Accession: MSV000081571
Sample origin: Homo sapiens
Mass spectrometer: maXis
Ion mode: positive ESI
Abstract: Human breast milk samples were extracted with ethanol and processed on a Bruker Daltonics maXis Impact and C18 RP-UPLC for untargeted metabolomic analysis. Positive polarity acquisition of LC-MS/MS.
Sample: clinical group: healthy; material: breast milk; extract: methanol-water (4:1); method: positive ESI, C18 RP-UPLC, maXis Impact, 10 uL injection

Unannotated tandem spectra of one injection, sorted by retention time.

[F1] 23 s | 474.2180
86.0981 43; 87.1022 3; 91.0398 3; 127.0394 8; 132.0752 4; 132.1019 100; 133.0602 2; 133.1065 11; 145.0509 7; 163.0605 7

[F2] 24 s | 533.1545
161.0282 3; 170.0313 3; 182.0337 18; 191.0384 37; 200.0451 16; 219.0135 3; 242.0529 5; 251.0580 8; 261.0287 6; 263.0599 22; 272.0659 49; 273.0677 3; 279.0381 8; 281.0698 26; 321.0497 10; 332.0866 4; 344.0888 15; 353.0925 43; 354.0932 3; 362.0968 100; 363.0600 4; 363.0983 6

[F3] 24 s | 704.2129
145.0495 3; 163.0602 10; 325.1122 4; 353.0914 3; 362.0967 23; 365.1053 100; 366.1086 6

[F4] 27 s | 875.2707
353.0877 4; 362.0960 100; 363.0999 6; 364.0916 2; 533.1537 11; 533.6580 6

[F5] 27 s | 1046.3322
163.0614 6; 204.0864 2; 325.1130 7; 343.1222 6; 353.0965 2; 362.0966 100; 363.1001 9; 365.1057 21; 366.1359 3; 533.1542 49; 533.6581 18; 534.1577 10

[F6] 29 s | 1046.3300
163.0632 3; 325.1136 7; 343.1252 8; 362.0968 100; 363.0977 6; 364.0954 3; 365.1033 17; 366.1069 3; 366.1337 3; 533.1531 45; 533.6561 19; 534.1578 8

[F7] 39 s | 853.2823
129.0667 2; 138.0566 7; 166.0858 3; 168.0671 9; 186.0780 10; 204.0870 44; 325.1189 3; 362.0900 2; 365.1019 12; 366.1391 15; 366.6583 2; 381.0636 2; 393.0789 2; 435.1328 3; 480.1509 2; 508.6676 2; 511.1626 100; 511.2428 2; 512.1654 23; 513.1660 9

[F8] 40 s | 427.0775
119.0240 5; 143.0034 7; 158.9968 5; 161.0157 6; 170.9975 35; 177.0071 11; 185.0149 7; 189.0057 13; 191.0466 7; 201.0126 21; 203.0275 10; 213.0067 5; 219.0148 6; 220.0155 7; 237.0298 6; 261.0272 81; 262.0254 5; 276.9941 6; 279.0385 100; 280.0397 12; 307.0370 8; 353.0882 5

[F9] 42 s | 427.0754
124.9879 9; 138.0572 10; 161.0101 13; 170.9988 19; 177.0082 15; 179.0235 10; 182.9959 13; 185.0220 9; 189.0063 37; 201.0072 24; 203.0225 9; 207.0201 16; 219.0184 10; 237.0292 25; 255.0299 10; 261.0272 97; 262.0298 16; 272.0573 8; 279.0393 100; 280.0398 18; 297.0540 8; 321.0437 8

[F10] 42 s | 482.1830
96.0799 6; 140.0692 100; 141.0732 10; 175.9878 6; 187.0191 5; 191.0343 7; 200.9767 6; 209.0094 6; 219.0240 6; 225.0495 5; 261.0248 12; 276.9970 5; 279.0383 5; 283.0126 8; 284.0380 6; 296.9819 5; 302.0800 7; 325.9665 6; 332.0776 6; 344.0737 6; 365.1136 12

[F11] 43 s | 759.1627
204.0882 6; 237.0274 8; 261.0278 19; 263.0418 6; 265.0606 5; 279.0363 19; 280.0416 8; 291.0701 6; 321.0501 44; 322.0518 16; 383.0553 6; 417.0446 43; 419.0519 12; 435.0560 30; 437.0518 10; 442.0816 5; 483.1000 100; 484.1010 33; 543.1229 9; 603.1544 46; 604.1476 16; 605.1749 10

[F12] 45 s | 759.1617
261.0324 19; 262.0266 7; 279.0374 34; 291.0343 11; 321.0527 45; 322.0524 7; 365.1187 7; 366.1386 8; 369.0441 6; 393.0698 13; 417.0472 35; 418.0599 9; 419.0423 22; 435.0545 59; 436.0547 7; 436.2100 6; 437.0568 19; 483.1008 100; 484.1145 11; 513.1257 10; 603.1426 68; 622.9875 6

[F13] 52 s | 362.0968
85.0289 22; 87.0479 17; 97.0284 37; 98.9772 42; 124.9940 32; 127.0403 38; 145.0482 44; 153.0307 25; 161.0296 28; 163.0581 24; 170.9959 53; 177.0073 16; 182.0364 67; 191.0405 100; 200.0419 49; 201.0083 32; 203.0496 24; 219.0134 16; 237.0265 26; 261.0251 54; 279.0382 45; 281.0724 16

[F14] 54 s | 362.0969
81.0349 24; 85.0265 21; 91.0402 35; 97.0301 36; 127.0402 55; 158.9983 40; 161.0061 21; 161.0271 33; 163.0607 25; 170.9971 80; 182.0354 61; 191.0419 100; 200.0458 34; 201.0061 29; 219.0156 40; 237.0261 22; 261.0304 77; 279.0448 57; 297.0463 28; 305.0833 57; 321.0448 26; 347.1008 23

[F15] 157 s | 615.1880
186.0368 4; 231.0110 3; 233.0253 4; 279.0961 4; 280.0910 5; 287.0398 3; 301.0705 12; 301.1731 3; 307.0873 6; 335.1473 3; 337.1037 100; 338.1069 22; 340.1516 3; 372.2133 3; 399.9724 3; 437.0515 3; 476.9291 4; 502.4317 4; 516.0711 3; 518.0669 4; 527.9987 3; 607.0162 3

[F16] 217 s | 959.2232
171.1226 2; 183.1481 22; 189.1234 5; 211.1442 19; 212.1479 2; 284.1600 5; 286.1759 100; 287.1806 13; 385.2448 10; 429.1934 2; 831.1257 3; 842.4360 3; 858.4049 5; 858.6656 4; 858.8875 2; 859.1574 3; 859.9405 2; 862.9157 3; 931.7997 2

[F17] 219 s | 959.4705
169.1418 3; 171.0781 3; 171.1132 4; 183.1504 19; 184.1485 4; 211.1430 11; 212.1483 3; 255.1112 3; 286.1769 100; 287.1809 14; 302.1661 4; 385.2441 6; 473.2203 3; 729.3405 3; 787.8628 4; 831.1428 3; 858.3949 7; 858.6662 5; 858.9033 5; 863.1578 5; 887.6652 4; 888.1701 3

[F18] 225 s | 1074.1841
171.0764 8; 183.1495 19; 211.1496 15; 212.1531 4; 244.0963 6; 284.1605 4; 286.1743 100; 287.1854 9; 288.1814 4; 315.1343 5; 401.2454 6; 624.7733 4; 774.9756 4; 812.3604 4; 874.3302 3; 940.1016 4; 979.1231 9; 1011.1155 4; 1011.5030 8; 1012.1493 4; 1030.8040 3; 1049.5029 4

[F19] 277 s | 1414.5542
183.1482 72; 185.1645 40; 211.1439 44; 213.1588 58; 226.1169 31; 310.2118 100; 311.2133 15; 354.1744 33; 395.3032 21; 423.2952 60; 424.2981 18; 453.2467 43; 454.2467 15; 552.3183 27; 553.3112 15; 666.3472 15; 862.4815 18; 1143.6403 15; 1361.2745 16; 1361.5137 18; 1361.7919 20; 1414.5483 56

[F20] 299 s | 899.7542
120.0838 20; 136.0745 19; 173.1252 15; 183.1493 48; 185.0931 15; 198.1232 27; 200.1358 20; 211.1434 53; 226.1208 100; 226.1521 13; 245.1273 21; 327.1610 14; 339.2014 17; 339.2372 13; 340.1785 19; 354.1814 26; 436.2552 30; 507.2222 16; 579.2960 13; 598.3007 16; 624.3713 15; 687.3737 13

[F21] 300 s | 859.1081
110.0716 17; 115.0876 12; 129.1022 21; 136.0738 13; 169.1318 15; 183.1485 52; 198.1231 29; 211.1443 38; 212.1451 14; 226.1181 100; 226.1542 13; 227.1195 13; 233.1298 15; 323.1710 38; 327.1660 12; 339.2021 18; 354.1780 32; 408.2626 12; 436.2542 16; 507.2195 18; 511.2853 12; 624.3694 20

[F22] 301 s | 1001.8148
120.0809 15; 129.1022 17; 136.0743 17; 183.1501 55; 198.1236 30; 211.1445 46; 226.1187 100; 226.1499 22; 227.1024 18; 257.1244 17; 323.1718 31; 324.2262 14; 340.1623 19; 354.1744 36; 436.2560 26; 448.2338 14; 453.2390 22; 598.2993 18; 606.3727 14; 624.3702 17; 629.3307 15; 716.3580 18

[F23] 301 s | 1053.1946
115.0888 19; 136.0773 12; 169.1317 15; 183.1492 49; 198.1261 14; 211.1442 41; 226.1188 100; 226.1549 24; 245.1277 12; 261.1192 12; 269.1692 10; 282.1782 13; 323.1705 24; 327.1656 12; 354.1752 19; 436.2574 22; 437.2558 11; 453.2412 17; 454.2456 11; 511.2849 12; 566.3290 12; 624.3629 15

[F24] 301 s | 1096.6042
115.0878 21; 169.1329 28; 183.1502 34; 198.1228 36; 211.1414 30; 226.1184 100; 233.1284 18; 243.1395 20; 245.1284 26; 260.1068 17; 323.1721 41; 324.2309 19; 327.1664 18; 354.1739 32; 436.2572 23; 437.2543 19; 452.2832 17; 598.3020 21; 624.3738 28; 697.3702 18; 862.4838 18; 1060.6219 20

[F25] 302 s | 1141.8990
115.0864 14; 129.1009 16; 136.0750 14; 169.1383 27; 183.1487 24; 184.1541 14; 198.1278 17; 211.1453 39; 226.1199 100; 228.1324 17; 282.1839 15; 318.1413 18; 323.1717 22; 327.1681 18; 354.1799 15; 367.2363 20; 410.2379 17; 436.2489 19; 437.2680 20; 438.3071 14; 453.2467 18; 624.3734 23

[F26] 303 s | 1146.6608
101.0700 28; 110.0735 22; 169.1319 31; 183.1491 100; 198.1256 57; 200.1410 23; 211.1430 58; 226.1169 93; 227.1191 25; 243.1431 31; 268.1662 37; 282.1809 28; 323.1706 39; 327.1731 28; 340.1599 26; 426.2339 23; 436.2576 63; 453.2414 38; 511.2835 36; 578.3136 22; 697.3724 33; 947.5437 23

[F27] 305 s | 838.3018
84.0493 16; 183.1494 59; 198.1281 30; 199.1084 30; 211.1444 63; 212.1403 32; 217.1328 27; 226.1189 100; 226.1571 18; 233.1314 29; 245.1277 25; 252.1075 17; 268.1675 27; 309.1566 18; 327.1753 18; 340.1828 32; 410.2388 20; 453.2483 18; 470.2481 21; 507.2224 16; 598.3055 21; 624.3703 20

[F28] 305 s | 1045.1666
110.0722 15; 169.1322 12; 183.1482 36; 198.1233 25; 211.1442 33; 226.1186 100; 257.1240 23; 268.1681 17; 282.1801 12; 323.1727 23; 327.1696 13; 339.1985 15; 354.1748 19; 410.2354 12; 436.2552 25; 452.2849 12; 453.2438 27; 507.2147 15; 511.2875 15; 578.2998 15; 598.2993 17; 933.5155 12

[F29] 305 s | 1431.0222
183.1484 60; 198.1214 17; 211.1422 51; 212.1483 17; 226.1197 100; 227.1145 15; 252.1134 20; 323.1650 27; 327.1683 30; 339.2030 21; 356.1905 15; 408.2597 25; 422.2368 16; 436.2557 71; 437.2572 15; 440.2521 22; 452.2901 16; 511.2839 32; 596.3785 16; 598.2997 34; 624.3708 47; 662.4318 15

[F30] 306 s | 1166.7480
110.0728 18; 183.1478 50; 211.1449 58; 226.1193 100; 257.1228 16; 323.1727 38; 327.1690 23; 339.2035 16; 354.1784 21; 388.1633 15; 408.2599 19; 436.2537 62; 452.2841 15; 470.2366 19; 511.2829 26; 598.3051 22; 599.3038 17; 624.3779 20; 640.3771 35; 1015.8224 16; 1059.6267 17; 1143.6583 22

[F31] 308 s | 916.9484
115.0878 15; 169.1335 21; 183.1487 43; 197.1276 16; 198.1236 36; 211.1438 52; 212.1440 15; 217.1329 17; 226.1201 100; 226.1536 15; 233.1302 14; 252.1093 21; 323.1696 37; 327.1665 22; 354.1797 33; 436.2568 26; 511.2874 16; 624.3752 14; 640.3828 23; 640.8769 15; 697.3710 16; 753.4449 18

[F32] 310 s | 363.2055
135.0085 3; 173.9580 4; 176.9875 3; 183.0666 9; 187.0121 3; 201.0807 4; 202.0458 3; 219.0931 20; 235.0975 3; 237.1006 100; 237.1718 4; 238.1054 8; 245.0688 3; 255.1100 18; 256.1219 3; 260.1216 3; 271.1898 3; 273.0575 4; 278.1125 3; 294.9659 3; 339.2238 4; 361.1695 3

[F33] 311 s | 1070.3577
110.0739 16; 183.1469 45; 198.1225 19; 205.1191 20; 211.1428 48; 226.1178 100; 323.1718 29; 324.2308 17; 325.1823 18; 327.1623 24; 354.1774 19; 356.1984 17; 426.2350 16; 436.2550 27; 470.2467 18; 487.2722 18; 598.3138 18; 624.3722 18; 666.3573 24; 946.5411 15; 1016.3259 18; 1059.6162 16

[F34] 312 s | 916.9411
110.0720 14; 115.0876 16; 183.1485 42; 184.1506 15; 197.1284 15; 211.1438 34; 226.1186 100; 226.1561 27; 227.1203 14; 245.1323 16; 268.1258 16; 323.1729 23; 354.1764 21; 388.1640 15; 436.2574 15; 453.2428 16; 507.2212 16; 511.2856 14; 598.3082 13; 624.3787 23; 640.3745 19; 697.3787 15

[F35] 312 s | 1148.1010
110.0751 19; 183.1505 28; 198.1226 21; 203.1230 44; 211.1454 74; 226.1194 100; 227.1202 22; 245.1245 17; 309.1579 19; 323.1707 30; 354.1765 21; 436.2578 38; 453.2421 18; 470.2398 22; 511.2942 34; 598.3016 35; 624.3766 25; 788.4313 18; 889.5217 18; 905.4875 21; 1059.6263 34; 1143.6454 38

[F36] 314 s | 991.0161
183.1504 37; 198.1230 33; 211.1435 28; 217.1353 24; 226.1181 100; 226.1556 17; 227.1156 16; 233.1302 14; 260.1053 17; 261.1216 16; 323.1728 18; 325.1891 17; 327.1692 19; 436.2544 18; 440.2546 14; 453.2459 17; 507.2238 17; 511.2862 15; 527.3162 15; 624.3716 23; 640.3768 15; 697.3696 16

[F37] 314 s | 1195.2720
110.0707 24; 183.1505 49; 198.1247 24; 211.1448 38; 226.1188 100; 257.1225 26; 260.1048 21; 268.1309 43; 286.1394 68; 323.1711 39; 327.1659 20; 371.2282 31; 381.2086 37; 399.2241 60; 436.2539 51; 511.2887 23; 598.2940 23; 624.3664 34; 862.4741 22; 946.5372 22; 1060.6140 29; 1143.6447 23

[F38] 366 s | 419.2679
211.1012 11; 229.1123 17; 247.1218 49; 248.1269 6; 265.1320 100; 266.1360 11; 267.1357 2; 283.1425 13

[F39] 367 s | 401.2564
211.1015 12; 229.1113 19; 247.0881 3; 247.1214 53; 248.1268 5; 249.1528 8; 265.1323 100; 266.1378 11; 283.1429 12; 385.2789 2

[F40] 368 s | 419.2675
211.1008 10; 229.1113 18; 247.1214 57; 248.1249 9; 265.1317 100; 266.1334 10; 267.1418 2; 283.1435 11; 401.2577 4; 419.2626 4

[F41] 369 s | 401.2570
132.9422 2; 139.1114 2; 211.0990 10; 213.1306 3; 229.1104 16; 247.0870 4; 247.1223 53; 248.1234 6; 249.1499 4; 265.1320 100; 265.1800 2; 266.1288 7; 267.1348 2; 283.1420 11; 309.1788 3

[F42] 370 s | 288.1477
110.9729 6; 123.0814 6; 146.9996 4; 169.0589 4; 211.0968 20; 212.1053 9; 215.0645 4; 215.1880 7; 217.0720 5; 222.0745 6; 229.1102 14; 230.1201 7; 232.1226 4; 245.0683 6; 247.1214 71; 248.1288 7; 254.0514 4; 265.1318 100; 266.1344 14; 273.0679 5; 281.1058 4; 283.1444 10

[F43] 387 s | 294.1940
96.0564 5; 98.9868 4; 112.0272 5; 112.9916 7; 114.0210 4; 129.0512 5; 131.0016 31; 131.0529 4; 149.0128 27; 153.0134 5; 165.0724 4; 167.0215 40; 175.0600 5; 183.1722 7; 223.0478 12; 239.1301 17; 257.1400 25; 258.1448 5; 275.1519 100; 276.1561 19; 279.1457 4; 281.0802 5

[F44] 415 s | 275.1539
84.9612 2; 115.0102 2; 143.9960 2; 149.0103 2; 165.0098 2; 165.0420 2; 176.0422 2; 187.0315 2; 195.9498 2; 197.0453 2; 198.0673 2; 200.0332 2; 205.0417 2; 212.1425 3; 237.0825 2; 239.1309 23; 240.1387 2; 241.1169 2; 257.1431 26; 258.1427 2; 259.1719 2; 275.1525 100

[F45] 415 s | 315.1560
149.0572 3; 150.9677 4; 159.0114 3; 177.0071 4; 179.0517 4; 189.0050 4; 193.0696 3; 219.1735 5; 228.9159 3; 239.1345 9; 245.1488 4; 257.1417 24; 269.0807 5; 270.0903 3; 271.0969 10; 275.1543 100; 276.1618 6; 277.1527 5; 278.1852 4; 293.1283 4; 293.1634 35; 309.1397 6

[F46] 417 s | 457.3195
239.1325 11; 257.1428 20; 258.1441 4; 275.1530 100; 276.1556 14; 277.1588 3; 277.1849 4; 293.1636 52; 294.1656 5; 311.1731 6

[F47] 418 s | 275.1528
95.0889 1; 106.0866 1; 110.9750 1; 141.0222 1; 145.1037 1; 149.0134 1; 157.1037 1; 161.0113 1; 179.0607 1; 205.0714 1; 207.1078 1; 215.0960 1; 223.1642 1; 239.1335 19; 240.1380 2; 241.1442 1; 257.1430 21; 258.1454 3; 259.1776 2; 261.1497 1; 269.8046 1; 275.1532 100

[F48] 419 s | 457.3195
239.1318 14; 257.1432 21; 258.1474 5; 275.1531 100; 276.1550 11; 277.1568 3; 277.1847 6; 293.1630 50; 294.1677 5; 311.1723 3

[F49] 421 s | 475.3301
239.1326 12; 240.1355 3; 257.1418 27; 275.1537 100; 276.1554 12; 277.1568 4; 293.1077 2; 293.1618 45; 294.1704 9; 295.1659 5; 303.1833 2; 311.1748 4; 312.1777 2; 457.3187 5; 473.3441 2

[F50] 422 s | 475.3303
164.0781 2; 239.1318 18; 257.1417 29; 258.1440 2; 275.1522 100; 276.1541 17; 277.1419 3; 293.1617 52; 293.1967 5; 294.1699 4; 295.1719 3; 298.1660 2; 311.1656 3; 312.1765 2; 343.2253 2; 457.3166 6; 459.3424 2; 473.3410 5

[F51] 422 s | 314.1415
82.9606 4; 88.9688 4; 105.0373 7; 138.9664 3; 149.0584 9; 151.0180 7; 181.9799 4; 239.1324 17; 245.1543 4; 253.0633 3; 255.1051 4; 257.1451 25; 269.0831 4; 270.0800 4; 275.1530 100; 276.1533 12; 277.1873 7; 279.1405 5; 291.1283 4; 293.1646 16; 294.1660 7; 311.1812 5

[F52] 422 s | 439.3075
134.9966 2; 164.9848 2; 198.9701 2; 201.1825 7; 211.0139 2; 239.1319 14; 239.2073 2; 253.0818 3; 255.1089 2; 257.1419 29; 258.1430 5; 259.1410 2; 275.1530 100; 275.2759 3; 276.1534 9; 276.2036 4; 293.1627 49; 294.1669 4; 311.1732 10; 316.1515 2; 338.2096 2; 354.2079 2

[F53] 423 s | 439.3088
163.0257 2; 196.0180 4; 206.0933 2; 212.9701 2; 215.0537 2; 239.1304 14; 240.1375 4; 257.1424 32; 257.1842 4; 257.2685 2; 275.1521 100; 275.2415 2; 276.1568 20; 277.1554 2; 293.1627 52; 294.1587 5; 311.1773 2; 331.8465 2; 335.8206 3; 343.7357 2; 401.1404 2; 437.1898 2

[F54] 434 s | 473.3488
112.0283 16; 131.0010 20; 149.0138 24; 167.0213 26; 185.0337 9; 211.2068 7; 217.1260 41; 223.0502 65; 226.1330 10; 267.1617 19; 285.1743 22; 285.2457 15; 303.1840 100; 304.1866 20; 321.1945 19; 322.2261 46; 322.7300 17; 323.2314 8; 339.2178 6; 359.2108 45; 360.2099 11; 377.2241 44

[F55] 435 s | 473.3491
112.0283 11; 112.9889 10; 149.0130 31; 167.0200 15; 217.1284 25; 223.0499 76; 241.0689 11; 267.1650 13; 268.1651 9; 285.1776 21; 285.2363 9; 303.1862 100; 304.1896 15; 321.1949 13; 322.2292 65; 322.7250 8; 331.2292 12; 341.1990 10; 359.2148 43; 360.2086 12; 377.2216 43; 473.3470 31

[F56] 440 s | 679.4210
95.0851 7; 227.1091 8; 267.1636 10; 285.1718 15; 286.1856 7; 303.1822 100; 304.1800 12; 315.1639 37; 321.1939 25; 333.1754 18; 341.2014 30; 351.2487 8; 359.2096 42; 360.2065 9; 375.2480 32; 377.1735 9; 377.2186 13; 378.2139 7; 413.2069 7; 551.4019 8; 569.4023 32; 587.4266 15

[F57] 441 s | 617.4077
147.9560 4; 184.0750 5; 264.2683 2; 265.1372 3; 272.0932 2; 303.1801 5; 315.1636 100; 316.1658 19; 317.1653 8; 317.2036 3; 319.2326 3; 333.1753 63; 334.1770 13; 335.1727 4; 351.1814 3; 359.0825 3; 423.0240 3; 434.0090 3; 452.1205 2; 472.3226 3; 540.0081 6; 558.0381 3

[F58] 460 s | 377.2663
96.0912 10; 113.0959 7; 124.9688 6; 127.1090 6; 130.0734 6; 138.1346 7; 149.0614 7; 170.9963 6; 175.1516 11; 181.0115 6; 223.0498 9; 235.0852 6; 247.0252 6; 279.0843 7; 283.1219 7; 317.1777 30; 320.1964 9; 335.1918 19; 337.2031 10; 338.2087 7; 353.1995 6; 377.2636 100

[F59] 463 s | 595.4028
301.2019 3; 317.1787 69; 318.1795 11; 335.1896 100; 336.1933 18; 353.1988 2

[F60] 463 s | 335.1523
121.0988 12; 134.9919 9; 140.9840 27; 142.9809 11; 149.0122 10; 150.0030 11; 159.0071 12; 165.0029 17; 168.9821 9; 174.9892 33; 185.0184 12; 189.0076 24; 191.0352 11; 201.0043 9; 203.0243 15; 211.0244 13; 257.1029 9; 317.1804 100; 318.1796 18; 329.1169 10; 331.1377 11; 333.1618 17

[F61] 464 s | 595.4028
317.1779 73; 318.1824 17; 319.1940 2; 335.1896 100; 336.1927 17; 353.2014 5

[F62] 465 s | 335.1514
95.0847 24; 131.0020 41; 140.9833 52; 146.9956 25; 148.9895 27; 149.0103 23; 151.0077 23; 155.0417 21; 163.0021 27; 163.9817 30; 166.9983 25; 167.0274 21; 174.9919 31; 178.9844 23; 184.9858 29; 189.0059 28; 219.0622 29; 221.0104 22; 317.1828 100; 318.1833 36; 331.1353 22; 333.1516 36

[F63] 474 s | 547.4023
147.0315 2; 252.1445 2; 293.1790 36; 311.1892 84; 312.1914 18; 313.2207 2; 329.1995 100; 330.2031 16; 331.2117 2; 331.2348 3; 333.1900 3; 501.3227 3
